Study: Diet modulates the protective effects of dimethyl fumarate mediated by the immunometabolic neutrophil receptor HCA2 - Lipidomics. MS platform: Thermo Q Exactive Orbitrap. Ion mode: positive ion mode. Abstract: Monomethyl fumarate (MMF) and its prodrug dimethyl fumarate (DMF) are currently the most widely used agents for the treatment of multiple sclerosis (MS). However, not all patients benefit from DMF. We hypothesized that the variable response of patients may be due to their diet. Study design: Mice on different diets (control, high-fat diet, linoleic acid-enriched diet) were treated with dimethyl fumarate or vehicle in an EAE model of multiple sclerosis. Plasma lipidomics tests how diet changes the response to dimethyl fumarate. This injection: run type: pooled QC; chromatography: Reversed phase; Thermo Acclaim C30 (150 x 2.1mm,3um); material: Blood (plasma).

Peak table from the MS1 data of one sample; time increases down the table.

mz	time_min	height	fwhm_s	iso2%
1716.8322	14.90	6.0e5	11	-
1619.2835	14.90	5.8e5	14	-
904.1541	14.90	4.3e5	14	-
732.5890	14.94	3.2e6	15	-
744.6255	14.94	1.6e6	23	-
591.5705	14.94	1.2e6	20	-
1653.3095	14.94	1.1e6	11	-
1631.3253	14.94	1.0e6	9	-
1182.2726	14.94	8.7e5	20	-
1635.3240	14.94	8.7e5	14	-
1466.9051	14.94	7.9e5	12	97
1171.7871	14.94	7.4e5	12	-
1455.2578	14.94	5.3e5	23	-
1311.9943	14.94	4.4e5	11	-
734.5972	14.94	3.7e5	11	-
1482.2185	14.99	1.9e6	11	38
972.6442	14.99	1.7e6	20	-
920.6433	14.99	1.6e6	20	-
808.6222	14.99	1.5e6	14	-
654.5667	14.99	1.3e6	25	-
585.4293	14.99	1.3e6	9	-
431.3877	14.99	9.3e5	11	-
639.4370	14.99	7.9e5	9	-
1107.6149	14.99	7.3e5	25	-
1603.3064	14.99	7.2e5	17	-
985.6571	14.99	5.2e5	20	-
429.3721	14.99	5.0e5	14	-
1528.8811	14.99	5.0e5	15	-
781.5568	14.99	2.5e5	40	-
838.6287	15.04	9.7e6	23	-
842.6621	15.04	3.5e6	23	17
669.5429	15.04	2.1e6	27	-
994.7246	15.04	1.9e6	11	-
906.6171	15.04	1.5e6	25	16
1625.2869	15.04	1.4e6	17	-
664.5868	15.04	1.0e6	17	-
890.6626	15.04	8.6e5	14	-
864.6450	15.04	7.9e5	23	-
1228.9946	15.04	5.6e5	12	-
667.6025	15.04	5.4e5	14	-
1231.4818	15.04	4.5e5	9	-
812.6145	15.09	8.5e6	17	-
643.5272	15.09	5.4e6	14	8
1622.3301	15.09	3.0e6	14	57
880.6016	15.09	1.6e6	14	-
616.5640	15.09	8.6e5	11	-
1600.3524	15.09	7.6e5	12	-
1627.2926	15.09	5.6e5	11	-
1250.4841	15.09	4.9e5	9	-
576.5706	15.09	4.7e5	11	-
962.6157	15.09	3.9e5	20	-
1690.3156	15.09	3.9e5	9	-
854.6024	15.09	2.3e5	20	-
877.6388	15.13	6.5e6	14	14
756.5912	15.13	2.8e6	14	-
1596.3123	15.13	2.8e6	11	51
1430.1884	15.13	2.0e6	11	46
638.5721	15.13	1.9e6	14	-
945.6267	15.13	1.6e6	17	17
1013.6136	15.13	1.1e6	17	-
894.6288	15.13	1.1e6	17	15
825.6221	15.13	1.0e6	11	-
819.6945	15.13	9.0e5	14	-
1574.3323	15.13	7.5e5	11	-
637.6249	15.13	7.5e5	11	-
659.6065	15.13	6.6e5	11	-
1216.4921	15.13	6.4e5	11	-
750.5768	15.13	6.1e5	14	-
867.6093	15.13	5.6e5	14	36
810.1545	15.13	5.1e5	11	-
778.5733	15.13	4.7e5	8	-
959.6398	15.13	4.0e5	14	-
769.6569	15.13	3.6e5	14	-
771.6415	15.13	3.2e5	20	-
870.6369	15.13	2.7e5	11	-
846.7179	15.13	2.5e5	14	-
1098.5936	15.13	2.4e5	14	-
800.5540	15.13	2.3e5	11	-
1618.2723	15.13	2.3e5	11	-
641.5870	15.18	3.2e6	11	12
822.6330	15.18	3.1e6	17	-
804.5875	15.18	2.4e6	11	-
826.5690	15.18	1.2e6	14	-
1569.2693	15.18	9.3e5	11	56
670.6348	15.18	9.0e5	11	-
1081.6006	15.18	6.5e5	19	-
894.5588	15.18	6.2e5	11	-
854.6662	15.18	5.3e5	9	-
1614.2380	15.18	5.1e5	11	-
1591.2487	15.18	5.0e5	11	85
601.5160	15.18	3.9e5	14	-
1027.6284	15.18	3.5e5	11	-
962.5440	15.18	3.4e5	14	-
836.6156	15.18	3.2e5	20	-
933.7165	15.18	3.1e5	14	-
974.6073	15.18	2.9e5	23	-
1149.5913	15.18	2.9e5	18	-
1095.6177	15.18	2.7e5	16	-
1619.3288	15.23	4.3e6	8	61
668.5961	15.23	3.2e6	14	10
